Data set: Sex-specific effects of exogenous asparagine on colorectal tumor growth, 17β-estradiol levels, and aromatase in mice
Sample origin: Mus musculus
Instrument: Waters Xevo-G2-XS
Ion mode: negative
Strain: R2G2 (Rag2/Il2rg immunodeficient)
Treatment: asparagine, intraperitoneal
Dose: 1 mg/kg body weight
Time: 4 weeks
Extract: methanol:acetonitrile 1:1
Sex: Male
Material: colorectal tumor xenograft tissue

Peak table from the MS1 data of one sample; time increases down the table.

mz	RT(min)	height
750.548	0.07	8.4e2
253.221	0.09	1.9e3
215.076	0.10	1.5e3
232.929	0.11	7.2e2
727.520	0.14	7.8e2
305.824	0.15	1.2e3
282.258	0.20	1.6e3
253.221	0.20	1.8e3
279.235	0.21	3.0e3
256.238	0.23	1.7e3
743.548	0.23	8.3e2
743.560	0.24	8.8e2
417.878	0.24	1.2e3
766.550	0.24	8.3e2
256.241	0.25	1.3e3
305.821	0.26	1.0e3
701.505	0.26	9.2e2
312.180	0.27	8.7e2
316.926	0.30	1.0e3
282.254	0.30	1.5e3
743.556	0.30	1.0e3
724.994	0.30	9.1e2
215.080	0.31	1.1e3
227.203	0.31	1.0e3
253.221	0.31	1.4e3
305.824	0.31	1.3e3
269.253	0.31	7.6e2
728.565	0.32	8.1e2
742.551	0.33	2.0e3
744.565	0.33	1.4e3
701.505	0.34	9.6e2
305.086	0.34	1.3e3
401.906	0.34	1.1e3
498.938	0.35	4.9e3
144.966	0.35	3.1e3
256.241	0.35	1.4e3
725.002	0.35	8.5e2
649.135	0.35	5.1e3
260.887	0.35	1.2e3
745.573	0.35	7.5e2
353.165	0.36	4.4e3
98.950	0.36	3.4e3
186.983	0.36	2.0e3
100.946	0.36	1.2e3
226.999	0.36	8.3e2
239.069	0.36	5.0e3
253.088	0.36	2.3e3
298.948	0.36	1.1e3
215.080	0.36	1.0e3
744.967	0.37	2.6e3
341.184	0.37	2.4e3
680.964	0.37	1.1e3
844.961	0.37	1.1e3
388.989	0.37	7.4e2
530.974	0.37	4.4e3
283.115	0.37	3.7e3
644.970	0.37	3.6e3
317.144	0.37	2.3e3
630.969	0.37	2.0e3
505.345	0.37	1.9e3
794.963	0.37	1.7e3
327.170	0.37	1.5e3
209.952	0.37	1.4e3
229.164	0.37	1.0e3
374.995	0.37	8.3e2
730.968	0.37	8.0e2
322.981	0.37	7.4e2
494.977	0.38	6.7e3
594.972	0.38	4.9e3
105.920	0.38	4.4e3
509.338	0.38	3.9e3
580.973	0.38	3.0e3
694.968	0.38	2.9e3
103.922	0.38	1.7e3
568.975	0.38	1.2e3
353.998	0.38	1.1e3
714.509	0.38	9.1e2
284.270	0.38	8.9e2
313.152	0.38	8.3e2
107.921	0.38	7.9e2
459.300	0.38	7.4e2
544.975	0.38	5.6e3
377.075	0.38	3.0e3
318.984	0.38	2.1e3
314.962	0.38	1.9e3
199.009	0.38	1.6e3
228.052	0.38	1.3e3
269.627	0.38	9.6e2
257.084	0.38	7.6e2
308.009	0.39	4.1e3
257.971	0.39	4.1e3
339.982	0.39	4.0e3
433.221	0.39	2.7e3
218.989	0.39	2.6e3
393.238	0.39	1.5e3
518.276	0.39	1.3e3
295.841	0.39	9.0e2
506.213	0.39	8.6e2
225.066	0.39	8.3e2
617.216	0.39	7.7e2
322.219	0.40	3.1e3
222.081	0.40	1.3e3
199.998	0.40	1.3e3
378.162	0.40	1.1e3
109.030	0.40	9.1e2
152.014	0.40	9.1e2
365.241	0.40	6.9e3
550.290	0.40	5.6e3
294.987	0.40	3.7e3
533.300	0.40	3.7e3
661.294	0.40	2.4e3
462.209	0.40	2.3e3
350.131	0.40	2.2e3
203.004	0.40	1.6e3
461.136	0.40	1.5e3
317.037	0.40	1.1e3
301.110	0.40	8.9e2
132.006	0.40	8.8e2
635.268	0.40	7.4e2
661.452	0.41	4.9e3
493.344	0.41	4.1e3
406.027	0.41	3.1e3
363.024	0.41	2.1e3
96.960	0.41	1.9e3
277.152	0.41	1.6e3
609.189	0.41	1.3e3
825.325	0.41	7.5e2
677.269	0.41	7.3e2
477.309	0.41	6.2e3
343.030	0.41	3.7e3
809.352	0.41	3.1e3
787.368	0.41	2.4e3
517.033	0.41	2.4e3
491.329	0.41	2.4e3
931.633	0.41	2.3e3
461.281	0.41	1.8e3
299.115	0.41	1.6e3
534.271	0.41	1.6e3
243.979	0.41	1.6e3
368.229	0.41	1.4e3
731.467	0.41	1.4e3
753.458	0.41	1.4e3
321.369	0.41	1.3e3
566.262	0.41	1.2e3
549.291	0.41	1.2e3
660.129	0.41	9.7e2
954.629	0.41	8.2e2
273.080	0.41	7.8e2
241.090	0.42	4.8e3
338.215	0.42	3.7e3
263.134	0.42	2.5e3
939.617	0.42	2.3e3
541.279	0.42	2.0e3
547.314	0.42	1.8e3
795.348	0.42	1.7e3
817.329	0.42	1.7e3
665.086	0.42	1.6e3
947.598	0.42	1.5e3
505.307	0.42	1.3e3
339.013	0.42	1.3e3
435.211	0.42	1.3e3
669.279	0.42	1.1e3
961.594	0.42	1.1e3
639.307	0.42	1.1e3
559.272	0.42	9.9e2
422.001	0.42	9.7e2
389.010	0.42	9.6e2
359.007	0.42	9.5e2
761.431	0.42	8.9e2
202.019	0.42	8.5e2
739.450	0.42	8.1e2
367.230	0.42	5.7e3
439.280	0.42	5.2e3
237.117	0.42	2.8e3
351.060	0.42	2.8e3
367.053	0.42	2.2e3
437.264	0.42	1.7e3
254.024	0.42	1.7e3
555.291	0.42	1.6e3
453.296	0.42	9.3e2
223.104	0.42	8.0e2
242.016	0.43	4.5e3
411.248	0.43	3.6e3
421.009	0.43	1.7e3
251.134	0.43	1.3e3
233.017	0.43	1.1e3
299.007	0.43	1.0e3
375.026	0.43	9.8e2
497.320	0.43	7.7e2
813.502	0.43	4.2e3
424.182	0.43	3.1e3
507.323	0.43	3.1e3
805.524	0.43	2.8e3
188.005	0.43	2.3e3
701.395	0.43	2.2e3
459.238	0.43	2.1e3
683.240	0.43	2.1e3
827.508	0.43	1.7e3
535.192	0.43	1.2e3
627.347	0.43	9.9e2
742.555	0.43	9.6e2
233.014	0.43	8.2e2
469.291	0.44	6.0e3
669.227	0.44	2.3e3
373.167	0.44	1.3e3
821.472	0.44	1.2e3
299.011	0.44	9.2e2
150.003	0.44	9.1e2
426.140	0.44	8.4e2
605.364	0.44	7.9e2
687.385	0.44	6.5e3
407.192	0.44	5.0e3
134.008	0.44	3.6e3
410.169	0.44	3.6e3
799.479	0.44	3.3e3
791.509	0.44	2.8e3
431.233	0.44	2.5e3
574.200	0.44	2.5e3
377.242	0.44	2.3e3
455.276	0.44	2.1e3
461.228	0.44	2.0e3
359.151	0.44	1.9e3
205.013	0.44	1.5e3
576.163	0.44	1.4e3
556.045	0.44	1.2e3
521.172	0.44	1.1e3
442.980	0.44	1.0e3
613.331	0.44	1.0e3
700.308	0.44	9.4e2
724.500	0.44	9.2e2
445.252	0.44	7.9e2
481.307	0.45	6.6e3
560.185	0.45	4.9e3
799.486	0.45	3.4e3
679.417	0.45	3.0e3
689.343	0.45	2.4e3
495.322	0.45	1.9e3
345.135	0.45	1.8e3
392.983	0.45	1.7e3
501.326	0.45	1.6e3
327.379	0.45	1.6e3
225.060	0.45	1.5e3
678.323	0.45	1.1e3
448.193	0.45	8.5e2
526.984	0.45	8.4e2
740.534	0.45	7.7e2
743.419	0.45	7.3e2
277.149	0.45	5.4e3
403.202	0.45	4.4e3
513.318	0.45	2.8e3
505.255	0.45	2.6e3
785.468	0.45	2.0e3
777.494	0.45	2.0e3
239.076	0.45	1.9e3
170.006	0.45	1.5e3
676.328	0.45	1.1e3
548.132	0.45	1.1e3
709.439	0.45	8.2e2
524.186	0.45	7.9e2
507.159	0.45	7.7e2
695.429	0.45	7.3e2
119.051	0.46	4.9e3
197.029	0.46	4.7e3
674.369	0.46	4.3e3
546.168	0.46	4.0e3
631.318	0.46	3.8e3
240.001	0.46	3.0e3
527.335	0.46	2.2e3
562.143	0.46	1.5e3
476.986	0.46	1.2e3
389.184	0.46	1.1e3
662.315	0.46	9.2e2
538.205	0.46	7.8e2
144.992	0.46	6.3e3
485.286	0.46	6.3e3
393.177	0.46	5.6e3
609.340	0.46	3.9e3
342.985	0.46	3.4e3
269.089	0.46	2.8e3
682.418	0.46	7.8e2
396.151	0.47	3.2e3
391.258	0.47	2.2e3
382.136	0.47	1.4e3
294.987	0.47	6.2e3
255.072	0.47	3.1e3
281.145	0.47	2.8e3
376.991	0.47	2.1e3
160.042	0.47	1.8e3
365.147	0.47	1.5e3
557.342	0.47	1.5e3
571.359	0.47	9.1e2
292.987	0.48	5.7e3
363.225	0.48	3.7e3
1179.939	0.48	2.6e3
549.283	0.48	2.6e3
1191.936	0.48	2.4e3
529.312	0.48	2.4e3
1193.955	0.48	2.3e3
1177.925	0.48	2.0e3
1181.952	0.48	2.0e3
1013.117	0.48	1.9e3
1168.939	0.48	1.7e3
1189.928	0.48	1.5e3
1153.921	0.48	1.4e3
481.052	0.48	1.1e3
1163.905	0.48	1.1e3
1141.922	0.48	9.5e2
825.120	0.48	5.8e3
839.138	0.48	3.5e3
931.720	0.48	3.4e3
781.092	0.48	2.3e3
855.112	0.48	2.1e3
842.115	0.48	2.1e3
797.129	0.48	2.0e3
236.099	0.48	1.9e3
965.708	0.48	1.3e3
913.677	0.48	1.3e3
967.723	0.48	1.2e3
645.520	0.49	6.7e3
691.562	0.49	6.4e3
713.545	0.49	4.7e3
671.535	0.49	4.5e3
207.105	0.49	4.1e3
725.179	0.49	3.8e3
641.100	0.49	3.7e3
929.706	0.49	3.6e3
335.193	0.49	3.3e3
945.737	0.49	2.6e3
917.703	0.49	2.6e3
715.560	0.49	2.4e3
941.705	0.49	2.3e3
497.302	0.49	2.3e3
271.121	0.49	2.2e3
1175.801	0.49	2.2e3
955.727	0.49	2.1e3
202.030	0.49	2.0e3
905.707	0.49	1.9e3
903.690	0.49	1.9e3
919.721	0.49	1.8e3
959.756	0.49	1.8e3
857.106	0.49	1.7e3
669.099	0.49	1.7e3
759.054	0.49	1.5e3
928.691	0.49	1.5e3
733.516	0.49	1.5e3
326.994	0.49	1.4e3
953.707	0.49	1.1e3
197.156	0.49	1.0e3
971.747	0.49	9.2e2
699.531	0.49	6.4e3
709.513	0.49	5.6e3
701.074	0.49	5.4e3
170.986	0.49	4.6e3
673.550	0.49	4.4e3
405.274	0.49	4.2e3
651.161	0.49	3.9e3
669.523	0.49	3.3e3
303.237	0.49	3.1e3
931.732	0.49	3.0e3
943.727	0.49	3.0e3
723.530	0.49	3.0e3
557.116	0.49	2.5e3
713.140	0.49	2.3e3
244.104	0.49	2.3e3
647.532	0.49	2.1e3
684.542	0.49	1.6e3
717.577	0.49	1.6e3
729.579	0.49	1.5e3
621.516	0.49	1.5e3
762.086	0.49	1.4e3
196.013	0.49	1.3e3
683.111	0.49	1.2e3
688.066	0.49	1.1e3
561.072	0.49	1.1e3
389.192	0.49	1.0e3
284.270	0.49	1.0e3
949.767	0.49	9.3e2
625.514	0.50	6.2e3
611.497	0.50	6.1e3
701.546	0.50	5.9e3
711.530	0.50	4.9e3
253.218	0.50	3.7e3
627.528	0.50	3.5e3
705.575	0.50	3.2e3
280.239	0.50	2.8e3
725.547	0.50	2.8e3
698.299	0.50	2.6e3
279.999	0.50	2.1e3
422.982	0.50	2.0e3
633.485	0.50	1.8e3
624.502	0.50	1.7e3
217.929	0.50	1.5e3
597.484	0.50	1.3e3
227.203	0.50	1.2e3
587.166	0.50	1.1e3
605.063	0.50	9.5e2
937.761	0.50	7.8e2
307.160	0.51	6.9e3
223.031	0.51	6.5e3
1007.619	0.51	6.3e3
